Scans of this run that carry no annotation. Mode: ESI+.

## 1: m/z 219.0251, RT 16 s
MZ,Int.
219.0270,999
199.9770,57
195.0202,91
191.0650,81
189.9993,100
183.0054,81
177.0601,338
177.0083,57
164.0217,94
159.0134,57
149.9926,305
129.1093,75
104.1035,72
90.9757,181
87.9999,91
84.9631,97
84.0837,69
82.9479,51

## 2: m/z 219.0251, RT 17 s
MZ,Int.
219.0278,999
203.0430,275
201.1191,179
201.0817,245
174.1220,203
163.0464,179
155.0902,197
150.0601,263
148.0591,257
147.1013,221
119.0843,167
118.0877,179
116.0678,173
114.9860,197
111.8823,179
104.0730,197
86.9954,179
84.9606,173

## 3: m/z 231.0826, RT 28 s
MZ,Int.
231.0832,999
215.1057,39
212.0570,50
203.0529,42
198.0438,42
192.1030,47
185.0926,39
174.0599,50
171.0701,49
165.0863,42
159.1182,60
155.1133,41
154.0849,39
132.1008,110
129.0992,39
105.0837,41
100.0758,69
86.0981,270

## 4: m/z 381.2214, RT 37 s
MZ,Int.
379.2764,51
379.1707,60
379.1117,60
325.1411,58
295.1671,57
250.1260,572
248.1102,57
205.0909,110
204.0857,999
186.0753,295
168.0651,77
166.0825,74
144.0654,210
139.0628,62
138.0544,260
132.1047,80
126.0562,67
120.0790,70

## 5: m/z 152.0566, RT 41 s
MZ,Int.
152.0545,999
149.0954,66
141.9844,40
136.0153,73
135.0113,68
128.0151,61
117.9299,76
108.0546,78
89.0585,88
75.0255,66

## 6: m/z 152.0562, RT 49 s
MZ,Int.
152.0579,999
146.0303,197
135.0303,344
134.0562,147
133.0698,98
132.9598,119
125.0041,94

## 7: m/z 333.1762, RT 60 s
MZ,Int.
331.1546,79
316.1532,93
306.0882,81
261.0440,57
231.1024,67
219.1378,98
217.0810,113
199.0732,65
175.1469,53
172.0793,53
167.0886,149
166.0860,999
161.9886,65
149.0606,77
148.0776,132
121.0864,89
120.0812,663
116.0191,57

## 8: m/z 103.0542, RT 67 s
MZ,Int.
103.0547,999
103.0268,95
102.1278,41
102.0942,74
102.0533,132
102.0328,56

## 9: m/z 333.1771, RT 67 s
MZ,Int.
333.1780,102
331.2487,48
331.2046,80
272.1086,74
247.0585,46
243.1398,57
242.1505,51
239.2355,64
217.0761,56
198.0769,48
167.0881,159
166.0862,999
149.0620,60
147.0783,98
131.0487,60
122.0882,55
121.0821,81
120.0808,855

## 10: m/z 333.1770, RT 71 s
MZ,Int.
333.1750,52
252.1408,31
218.1435,36
216.0933,31
202.0517,39
201.0987,45
189.0849,51
167.0876,192
166.0851,999
166.0383,33
150.0583,66
149.0598,73
121.0822,40
120.0804,481
86.0924,43

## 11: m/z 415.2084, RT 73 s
MZ,Int.
359.1316,51
339.2336,48
334.1067,38
253.0772,57
250.1258,781
249.0882,37
222.0467,48
212.1064,40
205.0874,51
204.0865,999
186.0736,142
166.0837,98
152.0591,49
144.0649,255
138.0504,115
137.0458,359
136.0650,40
126.0543,267

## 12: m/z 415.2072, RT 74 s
MZ,Int.
387.1324,68
369.1185,89
251.1363,68
250.1272,999
248.1095,70
225.1201,79
220.0599,59
204.0852,823
204.0306,87
186.0738,278
168.0688,112
166.0847,132
144.0627,204
138.0526,149
137.0442,249
126.0548,320
120.0807,134
96.0466,65

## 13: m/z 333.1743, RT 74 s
MZ,Int.
316.1487,37
271.1448,32
243.1367,33
215.1386,41
200.1277,36
167.0910,137
166.0846,999
147.0739,48
121.0824,112
120.1058,34
120.0805,788

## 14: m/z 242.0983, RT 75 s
MZ,Int.
242.1016,999
235.1662,131
218.0077,166
202.0978,135
197.1265,122
196.1407,109
193.1071,113
183.9993,126
181.0824,118
181.0566,126
166.0922,122
148.0685,122
140.0016,131
133.0313,113
127.0500,755
120.0802,541
86.0995,166
86.0870,113

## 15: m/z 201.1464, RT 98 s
MZ,Int.
201.1464,631
199.1803,72
177.1121,43
176.9704,41
176.1163,52
175.1169,411
156.0747,79
154.1250,30
144.0978,36
130.0966,68
116.0721,66
115.0884,47
87.1008,118
86.0972,999
84.0881,41

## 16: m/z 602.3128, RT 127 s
MZ,Int.
602.3108,999
600.2895,112
599.3250,49
599.2861,49
382.1667,52
366.1461,64
365.1433,54
364.1641,99
265.0800,65
264.1021,48
229.1523,61
213.1014,49
212.1002,105
203.1391,59
195.0755,116
194.0884,70
116.0720,57
86.0974,74

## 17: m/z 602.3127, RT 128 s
MZ,Int.
602.3132,999
600.3713,52
600.3312,77
600.2742,112
599.3035,114
514.2487,66
382.1665,76
339.1551,57
318.1993,78
299.1321,76
268.1291,66
263.1343,55
242.1133,50
227.1001,58
215.1374,53
212.1003,55
195.0749,122
136.0765,77

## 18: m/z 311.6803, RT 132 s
MZ,Int.
311.6829,845
310.1688,124
302.6769,220
276.1626,112
260.1961,165
205.0955,124
177.1021,115
159.0766,505
147.1118,488
136.0760,91
132.0842,117
131.0814,528
130.0846,127
129.1036,134
120.0809,999
113.0727,116
86.0980,391
84.0826,129

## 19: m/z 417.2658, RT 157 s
MZ,Int.
415.2927,162
415.2266,213
414.7177,174
302.1472,243
286.1781,240
245.1836,245
228.1340,198
215.1375,363
199.1802,160
173.1288,218
172.0751,178
155.0803,485
143.1196,181
136.0724,163
127.0838,172
120.0797,210
110.0694,178
86.0976,999

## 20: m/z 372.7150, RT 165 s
MZ,Int.
372.7121,97
370.2328,62
358.1718,69
329.1896,170
327.1604,64
312.1634,80
286.1454,74
279.1273,93
270.1372,65
251.1340,79
245.1823,66
243.1295,152
227.1755,92
132.1022,403
120.0831,110
116.0693,68
98.0621,70
86.0979,999

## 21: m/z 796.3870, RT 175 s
MZ,Int.
796.3890,999
794.3663,21
503.2080,55
475.2154,43
404.1443,144
393.2557,57
294.1805,111
277.1736,19
276.1761,24
275.1001,60
247.1055,155
219.1500,20
215.1402,19
183.1149,25
147.1131,39
130.0849,33
129.1015,28
120.0814,41

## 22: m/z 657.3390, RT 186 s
MZ,Int.
657.3486,999
655.3523,153
655.2937,240
654.3298,140
648.3427,127
410.1592,114
303.1678,104
267.1037,157
229.1543,300
215.1372,228
212.1117,123
201.1213,100
199.1786,248
187.1048,113
185.0905,104
162.0960,105
136.0748,107
86.0990,198

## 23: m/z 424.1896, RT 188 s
MZ,Int.
422.2343,71
422.1711,52
422.1382,41
408.2236,40
310.1782,44
305.1705,44
304.1714,60
303.1688,961
223.1492,42
201.1254,57
196.1329,47
181.1054,121
180.1010,999
164.0675,42
124.0759,90
120.0782,55
116.0719,47
86.0966,100

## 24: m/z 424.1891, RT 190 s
MZ,Int.
424.1895,144
422.2964,73
422.2540,113
408.2096,61
377.1397,56
349.1991,54
332.1576,60
304.1752,251
303.1672,987
229.1573,54
197.1338,66
181.1062,209
180.1010,999
138.0904,62
124.0759,110
121.0889,57
120.0807,64
86.0990,137

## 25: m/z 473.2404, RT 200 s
MZ,Int.
471.3056,366
471.2572,999
358.1745,515
341.2206,282
340.1596,251
245.1844,226
229.1556,421
217.1321,334
211.1100,599
159.0954,233
156.0756,501
143.1204,348
136.0779,271
126.0534,237
120.0818,592
116.0704,407
98.0604,292
86.0978,860

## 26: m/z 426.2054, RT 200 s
MZ,Int.
424.1869,121
389.2682,34
306.1878,58
305.1863,287
181.1054,111
180.1009,999
126.0898,33
121.0852,33
120.0796,66
86.0971,50

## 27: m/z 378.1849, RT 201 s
MZ,Int.
378.1860,819
376.2221,348
376.1765,239
370.1794,306
369.6712,999
359.1553,232
355.6712,440
263.1338,236
229.1500,232
219.0818,232
170.0575,894
159.0917,823
147.1185,225
132.0785,362
130.0645,260
120.0810,454
110.0717,338
86.0990,355

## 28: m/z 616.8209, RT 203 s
MZ,Int.
616.8199,999
614.3058,194
613.3177,138
530.3444,130
503.7357,192
297.1626,159
257.1238,244
243.1365,188
227.1764,497
227.1000,159
221.0918,167
217.1311,203
199.1787,416
195.0883,144
185.1637,140
147.1113,142
120.0820,351
86.0979,731

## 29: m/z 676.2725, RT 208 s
MZ,Int.
676.2710,515
673.3833,197
673.2681,312
602.7495,273
602.2502,619
601.7498,520
334.1779,208
333.1801,938
330.1546,197
316.1267,210
249.1243,190
236.1227,291
229.1528,249
185.1642,192
175.1213,190
159.0913,287
150.0573,999
136.0757,276

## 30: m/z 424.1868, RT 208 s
MZ,Int.
424.1844,999
422.2554,250
389.2676,83
371.2580,131
353.2493,137
328.1384,62
311.1051,125
291.1917,62
229.1560,112
227.1072,66
215.1418,125
214.0494,71
197.0892,71
194.1242,91
183.1120,91
180.1019,73
136.0750,87
86.0979,144

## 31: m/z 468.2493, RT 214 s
MZ,Int.
468.2465,700
466.2854,161
466.2376,171
466.1904,149
451.2717,115
345.1734,150
344.1717,999
343.1640,223
330.1752,98
285.1618,504
283.1425,105
280.7786,95
270.1357,135
207.1094,110
148.1147,96
129.1016,137
116.0692,95
86.0967,145

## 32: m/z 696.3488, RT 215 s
MZ,Int.
696.3489,999
694.3678,332
693.3319,204
566.9661,236
481.3039,198
438.1897,230
383.2110,278
333.1745,539
311.1902,319
273.1575,207
263.1452,207
229.1597,198
213.1183,195
180.0986,230
159.1128,533
156.0986,214
136.0730,297
120.0808,207

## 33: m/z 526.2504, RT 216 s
MZ,Int.
524.3694,45
523.3756,138
523.2719,63
487.3661,46
474.4561,50
305.1850,59
280.2330,57
279.2377,124
246.0903,38
245.1884,38
217.1292,67
215.1379,38
180.1016,113
150.0571,999
133.0311,173
126.0539,40
116.0689,46
86.0963,108

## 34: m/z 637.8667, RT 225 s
MZ,Int.
637.8710,588
635.8629,999
635.3636,832
398.2370,293
367.1595,228
314.1318,151
285.1547,438
227.1740,558
214.1173,639
199.1777,311
199.1019,159
186.1215,702
185.1266,155
173.1278,140
141.0994,234
136.0743,189
130.0672,145
86.0981,340

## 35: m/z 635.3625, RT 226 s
MZ,Int.
635.3665,999
633.3439,190
633.3090,228
632.8007,207
632.3013,389
398.2393,199
367.1672,249
285.1548,169
246.1268,163
227.1764,213
227.1058,173
214.1185,741
213.1248,258
186.1242,946
185.1251,175
170.0596,160
159.0924,262
120.0793,234

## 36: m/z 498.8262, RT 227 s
MZ,Int.
498.8252,999
497.2885,130
497.2337,146
496.2917,179
462.2738,148
391.7564,209
327.2018,103
313.1828,260
263.1362,115
244.1654,186
242.1477,139
215.1345,301
200.0989,191
187.1428,739
131.1167,103
120.0834,429
110.0721,144
86.0971,386

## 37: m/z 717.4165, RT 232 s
MZ,Int.
717.4234,999
715.4092,158
715.3698,149
714.8772,122
714.3257,135
489.2714,166
371.1563,120
367.1639,183
277.1151,189
251.0948,133
249.1243,158
244.1301,135
230.1611,156
229.1541,598
213.1581,480
185.1646,355
120.0816,283
86.0976,318

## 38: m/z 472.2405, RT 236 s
MZ,Int.
472.2390,590
470.2611,41
451.1655,198
369.1887,42
351.1858,77
348.1573,178
347.1591,420
347.1080,46
304.1708,49
303.1656,167
277.2172,53
247.0799,61
227.1723,61
213.1253,42
183.1467,44
181.1046,71
180.1013,999
168.0675,76

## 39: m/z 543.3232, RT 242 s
MZ,Int.
543.3259,948
541.2561,167
523.2463,136
508.2809,172
498.4915,198
460.7887,114
451.7713,158
395.2057,280
367.2068,198
366.1921,139
296.1353,136
268.1449,194
201.1230,132
167.0900,227
166.0851,999
120.0838,411
110.0716,158
86.0970,370

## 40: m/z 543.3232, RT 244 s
MZ,Int.
543.3214,999
541.7852,265
541.3263,406
541.2156,195
540.7736,195
540.2962,180
523.2460,183
395.2058,379
367.2044,500
199.1496,207
180.0977,222
173.1310,215
172.1107,215
166.0848,457
161.1316,222
121.0845,207
120.0833,375
86.0967,511

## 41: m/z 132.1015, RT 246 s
MZ,Int.
132.1035,999
122.0182,45
113.9651,132
88.0136,55
86.0978,626

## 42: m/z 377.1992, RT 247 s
MZ,Int.
375.2601,624
375.2104,507
371.2290,323
359.1899,500
303.2093,330
295.2263,470
293.2217,301
279.2330,301
278.2160,382
277.2184,999
227.1304,323
199.0929,360
191.1006,316
189.1123,316
169.0998,404
137.0950,514
127.0748,309
123.0556,543

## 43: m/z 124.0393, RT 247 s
MZ,Int.
124.0386,999
106.0725,40

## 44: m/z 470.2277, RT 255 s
MZ,Int.
470.2279,402
468.2802,45
467.2675,72
450.2683,36
346.1472,145
345.1424,999
327.1309,31
285.1261,35
267.1111,54
245.1850,34
213.1384,39
180.1021,44
177.0938,32
139.0498,34
86.0975,30

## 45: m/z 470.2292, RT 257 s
MZ,Int.
470.2308,634
468.3011,187
468.1653,68
467.2780,239
449.2711,74
447.7814,70
431.3023,124
429.2589,74
413.2870,90
346.1458,216
345.1429,999
327.1299,68
317.1378,65
277.1195,72
229.1505,112
213.1268,65
177.1117,83
139.0501,64

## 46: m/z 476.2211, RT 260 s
MZ,Int.
476.2209,313
474.2736,186
474.2000,280
473.2680,209
473.2339,246
461.2863,179
426.3108,246
377.2403,209
361.1595,693
333.1643,216
227.1273,209
223.0679,220
214.0908,731
213.1242,805
210.1536,194
186.0937,239
117.0374,999
116.0709,190

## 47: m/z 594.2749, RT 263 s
MZ,Int.
591.3308,193
591.2885,163
514.3279,173
496.3049,999
478.2982,713
461.2881,447
460.2835,999
344.1733,780
343.1657,309
338.2491,181
337.2539,648
295.2068,148
231.1452,151
209.1316,284
206.0832,161
185.1329,171
124.0420,391
86.0970,191

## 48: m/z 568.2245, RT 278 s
MZ,Int.
566.3813,41
547.2040,73
546.2091,186
545.2081,999
528.2006,170
527.1968,550
509.1852,45
491.1746,64
465.2491,136
448.2433,60
447.2406,227
430.2382,45
429.2298,271
412.2227,79
411.2211,518
393.2086,202
373.2725,62
355.2623,85

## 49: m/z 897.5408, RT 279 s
MZ,Int.
897.5461,52
800.5696,85
799.5748,128
782.5580,42
781.5600,63
763.5483,37
407.2774,35
391.2805,94
375.2745,35
374.2744,186
373.2727,796
371.2587,79
357.2645,37
356.2640,216
355.2626,999
313.2163,34
227.1778,32
213.1614,35

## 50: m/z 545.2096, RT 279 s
MZ,Int.
545.2039,999
543.3587,209
528.2888,184
527.1954,613
507.3260,166
448.2464,357
447.2386,195
430.2326,206
429.2985,397
412.2442,173
411.2191,371
374.2643,231
373.2745,281
357.2612,162
356.2611,281
355.2637,433
291.1138,180
215.1411,202

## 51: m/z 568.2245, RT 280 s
MZ,Int.
547.2122,73
546.2140,209
545.2077,999
529.2028,70
528.2040,194
527.1978,742
509.1902,131
491.1809,70
465.2556,114
448.2424,83
447.2407,321
430.2347,101
429.2311,360
412.2208,162
411.2206,516
394.2170,67
393.2072,249
355.2665,103

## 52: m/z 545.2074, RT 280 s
MZ,Int.
545.2075,872
543.1829,190
528.2098,222
527.1917,324
489.3258,186
430.3087,478
429.2969,999
427.1936,179
411.2209,436
393.2796,359
393.2169,215
373.2772,267
356.2653,281
355.2606,506
299.1689,253
265.1602,172
250.1642,183
159.1179,408

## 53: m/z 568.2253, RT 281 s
MZ,Int.
547.2069,56
546.2098,232
545.2099,999
529.2026,52
528.2028,90
527.1976,516
509.1910,82
491.1731,60
466.2538,47
465.2514,73
448.2471,106
447.2393,180
430.2318,95
429.2316,310
412.2205,126
411.2198,494
393.2078,202
355.2601,52

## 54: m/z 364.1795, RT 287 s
MZ,Int.
355.2590,54
348.1499,115
347.1501,548
346.2062,65
329.1388,281
303.1418,89
302.1480,125
301.1428,606
291.0932,57
291.0676,62
247.0818,126
245.0839,999
211.0902,138
210.8130,58
194.0487,55
182.0544,158
165.0899,960
155.0671,49

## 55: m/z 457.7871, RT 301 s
MZ,Int.
457.7833,164
456.2408,550
455.3058,178
455.2385,208
418.2439,205
410.2562,191
409.4648,154
408.2374,486
362.2310,999
355.2608,221
351.1729,171
345.2212,181
309.2035,188
222.1122,148
198.1931,154
185.1371,201
146.0267,282
95.0862,208

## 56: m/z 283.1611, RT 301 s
MZ,Int.
275.1407,135
272.1490,160
263.1464,165
260.1422,525
251.1393,552
242.1350,639
233.1295,663
224.1243,999
218.1181,146
215.1194,669
213.1686,152
211.1455,160
209.1344,133
206.1143,366
197.1095,184
187.0829,152
181.0938,133
163.0416,168

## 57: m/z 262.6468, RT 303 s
MZ,Int.
261.1310,131
259.1332,140
250.1303,491
242.1319,205
241.1273,748
232.1224,999
229.1593,158
224.1237,298
223.2607,126
223.1194,245
215.1200,137
214.1101,143
182.0953,102
178.0825,134
167.0843,120
149.1393,126
149.0534,129
124.1063,126

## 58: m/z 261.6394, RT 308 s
MZ,Int.
250.1313,394
250.0544,126
241.1255,999
237.0822,134
232.1239,601
224.1275,157
223.1178,536
223.0938,103
217.0750,168
206.0305,122
205.0567,165
200.1005,126
180.0239,134
161.1289,103
160.0669,126
121.0979,172
105.0714,103
95.0845,115

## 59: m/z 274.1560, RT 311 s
MZ,Int.
263.1500,999
260.1399,171
256.1606,538
255.1538,171
250.1317,307
247.1641,177
233.1348,284
225.0628,165
224.1248,307
215.1203,284
196.1358,195
195.1331,438
161.0922,183
158.0714,177
154.9978,219
154.0959,189
149.1311,242
91.0577,219

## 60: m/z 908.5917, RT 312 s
MZ,Int.
502.3083,42
501.3060,209
500.3034,708
483.2950,48
482.2922,176
466.2862,39
465.2854,274
464.2814,999
339.2654,82
229.1592,40
215.1781,31

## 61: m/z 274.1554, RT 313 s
MZ,Int.
272.1462,534
265.1489,244
263.1264,282
256.1579,420
255.1570,320
241.1227,244
237.0276,336
233.1323,488
224.1212,999
215.1177,915
206.1104,381
195.1375,587
173.0999,244
149.1096,404
148.1199,275
120.0981,236
85.0649,534
81.0734,252

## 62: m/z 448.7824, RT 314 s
MZ,Int.
447.2410,760
446.7809,674
446.2801,999
437.7805,162
437.2729,471
431.2653,108
429.2264,371
428.7666,163
428.2650,166
427.2680,217
411.2153,239
410.7585,121
410.2610,193
393.2734,108
355.2641,320
159.1162,238
147.1192,93
133.1010,100

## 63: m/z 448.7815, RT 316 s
MZ,Int.
447.2403,999
446.7817,268
446.2802,875
446.2254,106
437.7772,289
437.2759,351
429.2622,112
429.2254,274
428.2778,111
427.7679,172
419.7645,109
410.2570,163
373.2823,83
355.2509,166
337.2479,140
227.1849,77
213.1672,120
159.1116,80

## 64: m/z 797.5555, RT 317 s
MZ,Int.
393.2291,56
392.2857,147
391.2820,276
390.2661,61
389.2672,294
387.2619,106
387.2082,87
373.2722,241
372.2600,276
371.2555,999
356.2701,85
355.2618,248
354.2537,196
353.2456,545
319.2324,54
271.1702,52
245.1556,65
173.1323,60

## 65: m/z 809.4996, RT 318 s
MZ,Int.
743.4712,94
402.2110,171
401.2091,999
384.2017,92
383.1981,254
373.2740,123
371.2572,193
355.2641,122
353.2460,209
353.2049,77
335.1901,144
309.1714,151
308.1661,536
303.2307,77
280.1714,150
262.1790,84
223.1702,75
222.1812,220

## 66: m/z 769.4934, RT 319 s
MZ,Int.
391.2881,63
374.2749,34
373.2726,125
356.2651,39
355.2638,102
280.2352,186
279.2310,999
123.1176,37

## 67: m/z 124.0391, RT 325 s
MZ,Int.
124.0389,999
78.0316,33

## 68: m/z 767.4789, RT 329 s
MZ,Int.
429.2627,44
410.2951,38
389.2627,61
373.2724,135
372.2573,43
371.2588,221
360.1830,71
359.1793,242
355.2615,83
354.2480,73
353.2474,125
323.1929,46
280.2328,242
279.2299,999
191.1417,45
145.1012,34
138.1385,36
123.1173,47

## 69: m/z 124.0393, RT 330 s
MZ,Int.
124.0865,188
124.0624,51
124.0384,999

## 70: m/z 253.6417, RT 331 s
MZ,Int.
242.1323,455
241.1262,154
233.1286,172
225.1254,251
224.1248,999
221.1366,111
206.1110,158
205.0887,129
203.1004,107
200.1155,107
199.0995,115
196.1790,111
196.1059,118
182.2302,132
181.0912,115
178.0724,122
169.0144,104
108.0880,115

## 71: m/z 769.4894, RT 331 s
MZ,Int.
409.2939,46
391.2838,102
389.2675,31
374.2759,268
373.2720,999
359.1768,65
356.2654,79
355.2617,338
280.2349,108
279.2299,552
247.1671,35

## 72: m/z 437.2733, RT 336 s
MZ,Int.
435.2770,270
435.2274,159
434.2858,159
428.2706,212
428.2013,126
427.1953,159
418.2407,132
409.1834,309
355.2609,999
340.2268,115
335.1865,288
305.3057,118
301.1476,162
267.2059,203
263.1115,129
211.1533,129
201.1695,135
159.1195,141

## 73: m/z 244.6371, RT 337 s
MZ,Int.
242.1342,999
233.1290,881
225.1218,54
224.1233,566
224.0257,52
215.1175,131
211.2039,47
211.1219,47
206.1162,105
203.1090,48
199.1530,53
189.7884,54
175.0262,70
173.1287,52
170.0793,88
169.0671,54
132.8820,66
121.0950,49

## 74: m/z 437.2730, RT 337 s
MZ,Int.
435.2737,327
434.2921,280
427.4196,173
427.1984,246
422.2282,184
410.1904,215
409.7441,181
409.1771,469
405.2145,165
373.2672,415
356.2563,219
355.2656,999
353.1998,300
335.1855,661
267.2040,330
204.1720,323
146.1075,181
97.1025,207

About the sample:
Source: Mus musculus
MS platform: maXis
Preparation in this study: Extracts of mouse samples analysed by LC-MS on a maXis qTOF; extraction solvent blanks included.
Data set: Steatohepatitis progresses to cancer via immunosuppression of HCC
